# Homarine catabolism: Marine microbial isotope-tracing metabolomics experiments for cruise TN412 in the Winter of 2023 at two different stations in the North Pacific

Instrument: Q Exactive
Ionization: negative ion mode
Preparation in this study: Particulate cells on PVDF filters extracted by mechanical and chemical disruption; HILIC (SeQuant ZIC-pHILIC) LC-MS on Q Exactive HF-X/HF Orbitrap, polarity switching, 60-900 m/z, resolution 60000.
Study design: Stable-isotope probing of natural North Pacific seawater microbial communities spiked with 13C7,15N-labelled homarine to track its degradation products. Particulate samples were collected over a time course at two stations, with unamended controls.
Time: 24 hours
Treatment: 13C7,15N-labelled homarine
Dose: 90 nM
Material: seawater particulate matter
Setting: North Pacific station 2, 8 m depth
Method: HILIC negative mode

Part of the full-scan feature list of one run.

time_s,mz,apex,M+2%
343,229.084,9.5e4,-
343,170.047,6.3e4,-
343,158.055,6.1e4,-
343,242.105,5.7e4,-
343,179.093,5.6e4,-
343,226.073,5.6e4,-
343,217.085,5.5e4,-
343,473.284,5.3e4,-
343,215.094,5.0e4,-
343,148.087,4.7e4,-
343,94.040,1.3e5,-
343,142.040,1.3e5,-
343,206.047,9.1e4,-
343,136.948,6.2e4,-
343,129.045,5.1e4,-
344,164.065,4.8e4,-
345,62.984,1.1e5,-
346,139.062,5.2e4,-
346,313.910,4.8e4,-
347,63.991,1.9e5,-
347,379.882,7.1e4,-
347,101.980,5.9e4,-
347,92.026,5.5e4,-
348,76.969,4.5e5,-
348,61.017,2.2e5,-
348,61.978,5.9e4,-
350,124.001,5.9e4,-
350,239.140,4.6e4,-
351,111.936,7.1e4,-
353,103.029,4.6e4,-
354,129.091,5.1e4,-
354,76.987,3.8e5,-
354,189.089,7.7e4,-
354,61.027,7.2e4,-
355,93.019,6.8e4,-
355,252.101,5.9e4,-
355,61.004,5.7e4,-
355,192.089,5.4e4,-
355,226.085,5.4e4,-
355,176.046,4.6e4,-
